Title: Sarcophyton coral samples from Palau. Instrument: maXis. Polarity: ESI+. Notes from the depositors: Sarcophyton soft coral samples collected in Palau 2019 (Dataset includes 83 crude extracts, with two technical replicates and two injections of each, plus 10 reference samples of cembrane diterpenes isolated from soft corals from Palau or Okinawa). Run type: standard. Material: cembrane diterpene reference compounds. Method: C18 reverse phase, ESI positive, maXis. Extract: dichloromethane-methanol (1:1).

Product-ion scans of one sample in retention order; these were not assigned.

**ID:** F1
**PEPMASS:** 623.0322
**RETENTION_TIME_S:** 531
#M/Z|abundance (%)
289.9294|6
290.9135|4
331.9429|8
351.9506|7
393.9635|16
413.9706|13
415.9663|12
455.9830|16
457.9786|4
475.9894|14
477.9850|31
478.9844|4
540.0037|86
541.0071|10
558.0157|28
559.0190|4
623.0315|100

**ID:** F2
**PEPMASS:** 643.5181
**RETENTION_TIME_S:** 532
#M/Z|abundance (%)
133.0630|4
162.8803|4
184.8678|13
216.9071|6
262.2372|35
264.2543|5
265.2579|4
280.2463|8
284.8046|6
285.8047|5
342.7634|4
448.6995|4
469.7586|4
500.4819|45
501.4756|15
502.4898|15
503.4929|4
518.4886|100
519.4911|30
519.5556|4
520.5024|17
522.5226|4
625.5083|7
627.5181|4
641.4215|17

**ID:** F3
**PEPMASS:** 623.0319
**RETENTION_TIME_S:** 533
#M/Z|abundance (%)
269.9223|4
289.9305|6
291.9241|4
331.9431|11
333.9379|4
351.9502|7
353.9460|5
373.9566|4
393.9630|19
413.9695|11
415.9651|12
455.9816|17
457.9777|6
475.9891|19
477.9854|33
478.9856|4
540.0043|88
541.0074|10
558.0146|30
623.0314|100

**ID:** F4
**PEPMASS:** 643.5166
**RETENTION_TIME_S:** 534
#M/Z|abundance (%)
64.9413|4
81.0365|5
138.8773|4
184.8677|4
262.2385|32
263.2213|3
264.2542|10
268.8058|4
280.2529|15
284.7950|4
339.1824|4
341.2033|3
346.7800|4
500.4796|61
501.4819|22
502.4925|10
518.4887|100
519.4977|43
520.5034|31
521.5098|10
522.5172|5
625.5038|8
626.5092|4
640.6044|3
641.4215|12

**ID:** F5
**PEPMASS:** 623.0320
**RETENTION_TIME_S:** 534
#M/Z|abundance (%)
269.9227|5
289.9306|6
290.9164|4
329.9464|4
331.9436|10
351.9516|8
353.9474|4
373.9537|4
393.9622|20
413.9697|13
415.9653|10
455.9827|17
457.9789|6
475.9888|21
477.9841|31
478.9877|4
540.0036|84
541.0068|9
558.0157|28
623.0320|100

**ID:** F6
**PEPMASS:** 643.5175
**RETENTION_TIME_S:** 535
#M/Z|abundance (%)
81.0367|11
83.0517|4
91.0240|7
95.0359|4
109.0706|4
157.0609|4
184.8689|17
185.8717|5
242.8292|5
245.2082|6
262.2375|51
263.2424|6
264.2505|13
280.2480|28
334.3008|8
341.1992|4
346.7805|4
374.8170|4
437.2630|4
500.4800|100
501.4814|36
502.4840|14
504.5063|4
518.4901|85
519.4938|34
520.5022|18
522.5150|8
625.4979|5

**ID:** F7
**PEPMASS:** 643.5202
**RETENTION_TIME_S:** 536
#M/Z|abundance (%)
79.0197|5
83.0501|4
92.0292|5
95.0529|5
97.0714|6
126.0058|10
136.9735|5
158.9499|5
184.8679|14
262.2376|67
263.2434|10
264.2545|9
280.2480|28
284.8029|4
285.8046|5
337.1618|5
341.2008|7
346.7759|6
500.4776|88
501.4810|61
502.4927|11
503.5027|5
518.4887|100
519.4953|58
520.4954|23
521.5045|7
522.5193|8
641.4212|4

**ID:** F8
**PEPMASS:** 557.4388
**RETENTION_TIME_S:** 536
#M/Z|abundance (%)
90.9423|5
107.9357|5
184.8677|27
226.9382|4
284.8012|13
285.8003|10
303.8145|5
305.0665|4
346.7788|6
404.7271|4
557.4359|100

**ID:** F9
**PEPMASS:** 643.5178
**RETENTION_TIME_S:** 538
#M/Z|abundance (%)
95.0547|8
105.0369|5
109.0711|5
125.1006|4
161.1119|4
162.8834|4
184.8698|6
200.9316|4
245.2092|5
262.2374|68
263.2442|18
264.2486|7
265.2533|3
280.2509|25
281.2522|6
284.8010|4
386.7710|4
447.7096|4
500.4791|99
501.4808|29
502.4901|16
518.4900|100
519.4421|4
519.4946|35
520.5071|10
522.5157|5
587.5422|5

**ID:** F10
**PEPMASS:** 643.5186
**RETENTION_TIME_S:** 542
#M/Z|abundance (%)
95.0532|7
97.0680|4
147.0946|3
184.8670|7
245.2114|7
262.2386|62
263.2409|20
264.2540|8
280.2509|24
281.2520|9
284.8000|5
334.2953|5
500.4780|100
501.4814|44
502.4920|8
516.4764|3
518.4885|93
519.4938|39
520.5019|10
522.5164|4
625.5090|6

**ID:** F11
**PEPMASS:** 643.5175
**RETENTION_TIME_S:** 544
#M/Z|abundance (%)
95.0524|5
126.0047|7
184.8667|6
245.2092|4
262.2381|59
263.2415|18
264.2500|7
280.2489|23
281.2544|6
284.8004|4
334.2979|3
500.4778|99
501.4829|29
502.4934|6
516.4820|3
518.4899|100
519.4930|41
520.5002|14
625.5154|5

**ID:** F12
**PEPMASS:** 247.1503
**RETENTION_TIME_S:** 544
#M/Z|abundance (%)
107.0297|6
119.0573|6
124.0592|100
125.0566|6
135.9457|6
145.9443|5
148.0628|26
165.0908|8
189.0945|11

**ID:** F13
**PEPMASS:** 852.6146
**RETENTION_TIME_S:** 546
#M/Z|abundance (%)
85.0666|12
99.0850|11
121.0731|7
127.1221|10
128.1168|10
143.0582|6
184.0515|22
184.8672|10
226.9361|6
284.7980|18
285.8027|11
323.2715|7
325.2015|7
336.9663|8
342.7627|6
352.7982|8
353.2553|7
375.2062|6
546.6335|6
622.4479|5
665.5804|8
667.6052|100
668.6037|78
669.6131|25
687.4714|12
850.7348|13

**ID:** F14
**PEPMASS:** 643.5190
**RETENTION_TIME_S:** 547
#M/Z|abundance (%)
91.0212|5
94.0341|3
95.0530|3
119.0559|5
126.0058|5
184.8687|9
256.2483|5
262.2384|64
263.2407|11
280.2494|26
281.2530|6
284.7988|3
346.7802|3
500.4799|100
501.4828|42
502.4900|11
518.4902|74
519.4943|27
520.5034|8
521.5096|3
625.5099|5

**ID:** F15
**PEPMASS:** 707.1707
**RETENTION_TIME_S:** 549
#M/Z|abundance (%)
64.9398|1
80.9137|2
90.9453|1
118.9461|1
162.8880|1
184.8661|4
200.9249|1
223.0486|1
224.0461|2
225.0435|1
282.8085|1
284.8054|1
285.7976|1
341.1899|1
342.7679|1
345.0011|1
346.7776|2
355.0592|2
356.0601|1
357.0556|1
357.1940|1
358.0685|1
361.0257|1
373.0955|1
446.7017|1
705.4964|1
707.1702|100

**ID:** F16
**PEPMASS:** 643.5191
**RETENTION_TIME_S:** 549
#M/Z|abundance (%)
83.0148|3
83.0539|6
109.0714|4
184.8660|5
242.8329|4
245.2079|5
256.2492|5
262.2381|67
263.2430|17
280.2496|23
281.2517|4
284.8022|7
346.7771|3
500.4804|100
501.4830|33
502.4887|8
518.4901|96
519.4956|41
520.5015|9
522.5220|3
625.5103|6
626.5167|5

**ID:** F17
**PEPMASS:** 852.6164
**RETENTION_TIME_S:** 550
#M/Z|abundance (%)
80.9131|10
90.9432|7
175.1320|6
184.0536|14
184.8670|7
253.2722|5
255.1924|6
410.7547|9
428.3102|18
446.7019|13
502.8586|7
578.2047|6
615.2941|6
665.5831|6
666.5694|6
667.6040|100
668.6061|69
669.6116|15
670.6302|6
687.4868|18
688.4942|7
709.1679|10
769.4970|6
848.7375|7
849.7242|7
850.7319|16

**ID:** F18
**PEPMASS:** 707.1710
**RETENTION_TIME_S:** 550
#M/Z|abundance (%)
137.1054|2
158.9400|3
184.0520|4
184.8663|8
189.0313|2
203.0856|2
204.0408|3
225.0250|2
284.8003|7
285.7994|3
342.7608|3
343.3165|2
346.7796|3
352.7941|2
356.0585|2
357.0537|2
359.0161|2
431.0692|2
446.7183|2
707.1704|100

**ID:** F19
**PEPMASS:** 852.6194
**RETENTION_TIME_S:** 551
#M/Z|abundance (%)
71.0500|6
85.0673|19
107.0533|4
113.1014|8
135.0899|5
155.1537|5
169.1693|8
184.0515|17
216.9033|7
217.9118|5
242.8323|6
253.2785|4
284.7974|9
398.4043|4
428.3006|8
665.5867|5
667.6022|100
668.6091|53
669.6109|6
686.4125|4
687.4729|7
848.7164|5
849.7421|8
850.7296|7

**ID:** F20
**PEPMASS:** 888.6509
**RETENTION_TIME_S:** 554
#M/Z|abundance (%)
104.0768|54
184.0533|18
190.8848|4
207.9796|7
213.0967|4
269.8513|4
284.8011|9
302.8124|4
346.7776|4
347.0038|4
375.2856|4
384.7289|5
420.7803|4
482.3546|33
483.3559|12
510.3883|25
511.3933|7
701.5975|6
870.6365|18
871.6292|6
886.6033|6
888.6497|100

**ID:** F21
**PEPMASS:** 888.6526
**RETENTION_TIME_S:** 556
#M/Z|abundance (%)
104.0756|42
184.0508|37
184.8663|9
207.9785|11
284.7988|9
339.1823|5
342.7662|10
412.7579|5
433.3244|5
448.7117|8
464.3540|9
482.3583|27
483.3578|12
510.3860|38
511.3985|7
544.3106|7
701.5602|5
701.6132|10
870.6455|13
871.6408|10
888.6534|100

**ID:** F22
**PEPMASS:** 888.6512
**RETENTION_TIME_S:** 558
#M/Z|abundance (%)
80.9110|5
104.0761|43
184.0522|21
188.8830|5
207.9799|10
216.9190|5
226.9332|5
284.8028|10
302.8114|5
342.7620|8
352.7929|5
375.2803|8
420.7856|5
433.2993|5
446.7028|9
446.8136|5
464.3469|5
482.3554|36
483.3582|5
492.3649|5
510.3901|42
511.3954|10
701.6088|9
702.5944|5
870.6481|10
871.6412|5
885.7798|6
888.6509|100

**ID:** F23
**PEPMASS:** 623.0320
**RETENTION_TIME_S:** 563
#M/Z|abundance (%)
289.9300|4
331.9438|8
351.9517|7
353.9471|4
393.9624|19
413.9719|10
415.9672|9
455.9817|13
457.9779|4
475.9889|15
477.9854|26
540.0033|77
541.0093|8
558.0147|25
623.0319|100

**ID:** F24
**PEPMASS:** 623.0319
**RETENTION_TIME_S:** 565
#M/Z|abundance (%)
287.9344|4
289.9302|6
290.9147|5
331.9420|8
351.9509|7
353.9463|4
373.9554|4
393.9631|18
395.9606|5
413.9696|13
415.9660|10
455.9819|15
457.9790|5
475.9885|17
477.9862|32
540.0043|79
541.0052|8
558.0156|27
559.0167|3
623.0317|100

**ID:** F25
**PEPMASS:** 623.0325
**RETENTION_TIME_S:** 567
#M/Z|abundance (%)
289.9300|5
290.9132|4
331.9437|12
351.9512|7
353.9481|5
393.9626|18
413.9704|11
415.9660|11
455.9833|17
457.9774|6
475.9898|19
477.9852|32
478.9829|4
540.0038|85
541.0055|10
558.0140|28
623.0319|100

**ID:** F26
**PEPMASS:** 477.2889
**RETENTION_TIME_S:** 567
#M/Z|abundance (%)
80.9116|7
137.0724|5
138.8795|5
147.0908|17
153.0446|4
184.8709|11
253.0267|100
254.0320|16
271.0402|8
309.0931|67
310.0972|6
327.1013|4
341.1917|9
365.1595|19
366.1637|8
367.1659|4
461.2557|7
463.2677|5

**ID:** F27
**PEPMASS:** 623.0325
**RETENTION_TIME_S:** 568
#M/Z|abundance (%)
269.9217|4
289.9300|5
331.9433|7
351.9496|6
353.9470|5
393.9631|16
413.9688|11
415.9659|11
455.9818|17
457.9789|4
475.9896|17
477.9846|29
540.0044|82
541.0073|8
558.0155|26
623.0314|100

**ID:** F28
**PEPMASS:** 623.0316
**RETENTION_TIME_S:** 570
#M/Z|abundance (%)
269.9208|4
287.9334|4
289.9302|6
331.9442|11
351.9506|9
353.9451|5
393.9639|19
395.9604|3
413.9698|12
415.9658|11
455.9817|16
457.9766|4
475.9904|21
477.9851|33
540.0036|89
541.0083|10
558.0149|28
559.0164|4
623.0314|100

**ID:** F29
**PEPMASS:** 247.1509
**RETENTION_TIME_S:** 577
#M/Z|abundance (%)
80.9111|6
83.0276|6
107.0301|8
118.9449|8
124.0588|100
125.0624|14
135.9451|4
148.0627|24
165.0920|16
189.0908|6

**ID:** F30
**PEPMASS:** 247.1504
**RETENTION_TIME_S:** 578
#M/Z|abundance (%)
107.0288|7
117.9284|5
124.0579|100
148.0605|15
165.0890|11
189.0884|3
230.8696|4
